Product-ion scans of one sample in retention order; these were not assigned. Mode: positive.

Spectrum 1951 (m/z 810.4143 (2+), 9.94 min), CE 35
# large (>33%)
802.323, 737.032, 680.240
# medium (8-33%)
1222.612, 1165.511, 1164.511, 1066.493, 788.492, 736.424, 723.044, 681.000, 666.218
# small (<8%)
1221.638, 1166.414, 1065.482, 737.964, 728.183, 666.948

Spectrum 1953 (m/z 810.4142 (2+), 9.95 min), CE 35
# large (>33%)
1164.442, 737.040, 736.385, 680.535, 679.891
# medium (8-33%)
1222.393, 1221.495, 1165.481, 1065.448, 994.358, 802.129, 801.492, 793.162, 788.076, 737.916, 723.049, 722.333, 666.151
# small (<8%)
1166.484, 1066.410, 788.924, 681.450

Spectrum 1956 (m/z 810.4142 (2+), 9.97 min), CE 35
# large (>33%)
1164.484, 801.777, 737.561, 736.930, 736.305, 680.091
# medium (8-33%)
1222.467, 1221.477, 1166.433, 1165.474, 1065.467, 802.592, 793.691, 788.098, 722.676, 681.176, 666.617, 665.799
# small (<8%)
1066.464, 994.482, 789.151, 308.262

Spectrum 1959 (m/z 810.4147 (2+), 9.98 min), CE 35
# large (>33%)
736.596
# medium (8-33%)
1221.520, 1165.531, 1164.488, 1065.452, 801.922, 788.565, 787.825, 737.562, 722.621, 680.546, 679.868, 666.522
# small (<8%)
1222.527, 1166.534, 1066.472, 794.092, 793.102, 727.822, 665.836

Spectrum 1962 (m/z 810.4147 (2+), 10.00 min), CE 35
# large (>33%)
1164.426, 801.879, 737.082, 736.359, 680.560, 679.879
# medium (8-33%)
1222.475, 1221.495, 1165.455, 1066.507, 1065.438, 794.015, 793.087, 788.076, 738.097, 723.150, 722.318, 666.543, 665.891
# small (<8%)
1166.476, 994.407, 681.532

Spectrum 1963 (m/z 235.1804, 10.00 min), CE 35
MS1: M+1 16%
# large (>33%)
166.110, 86.082

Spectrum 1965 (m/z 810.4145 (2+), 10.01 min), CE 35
# large (>33%)
736.579
# medium (8-33%)
1221.469, 1165.504, 1164.487, 1065.451, 801.823, 788.074, 737.618, 722.612, 680.500, 679.795, 666.065
# small (<8%)
1222.465, 793.089

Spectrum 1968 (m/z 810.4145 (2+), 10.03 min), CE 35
# large (>33%)
801.810, 737.116, 736.395, 680.487, 679.853
# medium (8-33%)
1221.524, 1165.483, 1164.458, 1065.430, 793.146, 788.641, 787.827, 722.655, 666.115
# small (<8%)
1222.511, 1166.502, 1066.502, 994.373, 802.713, 794.049, 727.673, 723.597

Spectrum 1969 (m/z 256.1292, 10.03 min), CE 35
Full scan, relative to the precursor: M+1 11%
# large (>33%)
155.091
# medium (8-33%)
114.106, 99.058, 97.038

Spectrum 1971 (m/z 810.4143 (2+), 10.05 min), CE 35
# large (>33%)
736.610
# medium (8-33%)
1221.573, 1165.586, 1164.492, 1065.426, 802.074, 788.581, 787.871, 737.629, 680.552, 679.876, 666.090
# small (<8%)
1222.628, 793.728, 735.968, 723.031, 722.368

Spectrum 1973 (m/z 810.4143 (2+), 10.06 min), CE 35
# large (>33%)
801.930, 736.643
# medium (8-33%)
1165.506, 1164.441, 1065.379, 787.917, 737.588, 722.565, 680.623, 679.794, 666.546
# small (<8%)
1222.503, 1221.500, 1066.398, 994.407, 793.534, 788.665, 665.804

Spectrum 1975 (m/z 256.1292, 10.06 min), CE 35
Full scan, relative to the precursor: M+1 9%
# large (>33%)
155.069
# medium (8-33%)
114.036, 99.081, 97.015

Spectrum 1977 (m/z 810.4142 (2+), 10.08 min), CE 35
# large (>33%)
737.060, 736.365, 680.074
# medium (8-33%)
1222.456, 1221.458, 1165.396, 1164.402, 1065.442, 801.943, 793.178, 788.070, 723.134, 722.344, 681.181, 666.099
# small (<8%)
1166.505, 1066.477, 994.406, 794.033, 737.926, 727.726, 667.018

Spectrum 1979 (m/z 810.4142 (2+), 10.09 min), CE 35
# large (>33%)
736.575, 680.040
# medium (8-33%)
1165.499, 1164.443, 1065.452, 801.911, 788.124, 737.578, 722.651, 666.119
# small (<8%)
1222.581, 1221.535, 1066.495, 794.132, 793.188, 789.089, 681.521, 680.911

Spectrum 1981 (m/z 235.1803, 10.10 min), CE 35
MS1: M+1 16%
# large (>33%)
166.084, 87.066, 86.082
# small (<8%)
151.108

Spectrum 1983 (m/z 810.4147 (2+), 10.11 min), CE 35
# large (>33%)
737.091, 736.268, 680.004
# medium (8-33%)
1221.458, 1165.504, 1164.468, 1065.449, 801.797, 793.646, 788.651, 787.869, 722.631, 680.908, 666.123
# small (<8%)
1222.515, 1166.456, 1066.462, 994.318, 802.610, 723.441, 667.075, 456.204

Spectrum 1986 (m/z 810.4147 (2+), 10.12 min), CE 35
# large (>33%)
736.624
# medium (8-33%)
1165.437, 1164.457, 801.764, 788.115, 737.576, 680.601, 679.840, 666.057
# small (<8%)
1222.555, 1221.521, 1166.494, 1066.457, 1065.519, 994.300, 802.528, 794.076, 793.048, 723.194, 722.396

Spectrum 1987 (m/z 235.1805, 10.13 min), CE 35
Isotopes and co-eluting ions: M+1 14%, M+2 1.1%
# large (>33%)
166.151, 87.090, 86.085
# small (<8%)
151.141

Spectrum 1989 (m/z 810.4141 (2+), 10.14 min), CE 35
# large (>33%)
737.141, 736.378, 680.565, 679.806
# medium (8-33%)
1221.452, 1165.509, 1164.459, 1065.410, 801.747, 793.416, 789.037, 788.033, 723.110, 722.378, 666.073
# small (<8%)
1223.514, 1222.481, 1166.563, 1066.454, 994.428, 727.737, 666.937

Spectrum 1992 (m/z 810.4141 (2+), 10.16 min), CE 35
# large (>33%)
801.902, 736.963, 736.326, 680.516, 679.804
# medium (8-33%)
1221.555, 1165.525, 1164.403, 1066.464, 1065.432, 793.156, 788.618, 787.807, 737.564, 722.580, 666.138
# small (<8%)
1222.574, 1166.482, 994.404, 727.747, 723.644, 681.552

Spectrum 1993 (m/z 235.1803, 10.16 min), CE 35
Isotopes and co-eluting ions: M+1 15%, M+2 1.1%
# large (>33%)
166.044, 87.050, 86.064
# small (<8%)
218.032, 151.051

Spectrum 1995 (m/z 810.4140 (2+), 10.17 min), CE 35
# large (>33%)
736.951, 736.343, 680.503, 679.806
# medium (8-33%)
1221.647, 1165.477, 1164.448, 1065.357, 801.824, 793.945, 788.631, 787.772, 737.565, 722.598, 666.673, 665.900
# small (<8%)
1222.569, 1166.600, 994.422, 793.178, 727.996, 681.496

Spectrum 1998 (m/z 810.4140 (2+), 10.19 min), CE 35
# large (>33%)
736.628, 680.094
# medium (8-33%)
1165.452, 1164.480, 801.833, 788.130, 737.613, 681.212, 666.026
# small (<8%)
1222.507, 1221.526, 1166.435, 1066.473, 1065.402, 994.462, 802.472, 793.149, 723.188, 722.440

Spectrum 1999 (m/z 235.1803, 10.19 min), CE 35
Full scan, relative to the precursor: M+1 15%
# large (>33%)
87.066, 86.077
# medium (8-33%)
166.052

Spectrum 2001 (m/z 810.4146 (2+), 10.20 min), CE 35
# large (>33%)
1164.472, 737.155, 736.349, 680.535, 679.774
# medium (8-33%)
1222.541, 1221.541, 1165.577, 1066.432, 1065.401, 801.975, 788.614, 787.820, 722.564, 666.053
# small (<8%)
1166.536, 994.459, 793.991, 793.219, 727.722, 723.391, 681.452

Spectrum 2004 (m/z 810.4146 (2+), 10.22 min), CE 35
# large (>33%)
736.574, 680.039
# medium (8-33%)
1165.537, 1164.416, 801.776, 788.058, 737.590, 722.610, 681.028, 666.145
# small (<8%)
1222.610, 1221.556, 1166.521, 1066.382, 1065.443, 994.428, 802.600, 793.134, 727.961, 723.614

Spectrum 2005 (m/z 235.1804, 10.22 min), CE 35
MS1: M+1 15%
# large (>33%)
87.097, 86.064
# medium (8-33%)
166.178
# small (<8%)
218.041

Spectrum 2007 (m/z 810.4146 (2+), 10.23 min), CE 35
# large (>33%)
737.062, 736.361, 680.063
# medium (8-33%)
1222.545, 1221.577, 1165.529, 1164.463, 1065.407, 802.034, 801.393, 793.499, 788.082, 723.151, 722.367, 681.020, 666.026
# small (<8%)
1166.534, 1066.516, 994.355, 789.026, 738.079, 727.690

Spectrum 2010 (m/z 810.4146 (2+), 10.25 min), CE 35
# large (>33%)
801.831, 737.125, 736.319, 680.513, 679.783
# medium (8-33%)
1222.526, 1221.465, 1165.532, 1164.451, 1065.477, 802.593, 788.072, 723.003, 722.331, 666.612, 665.840
# small (<8%)
1166.593, 1066.428, 994.418, 794.254, 793.179, 681.453

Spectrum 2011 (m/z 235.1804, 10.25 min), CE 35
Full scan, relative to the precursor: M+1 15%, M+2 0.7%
# large (>33%)
87.061, 86.084
# medium (8-33%)
166.075

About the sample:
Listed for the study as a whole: Jatropha curcas, blank sample
Instrument: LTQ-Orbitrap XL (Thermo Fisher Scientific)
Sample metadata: dev stage: stage 2; isolate: KDRI2022_SE15_JC0002; tissue: fruit; organism: Jatropha curcas
Study: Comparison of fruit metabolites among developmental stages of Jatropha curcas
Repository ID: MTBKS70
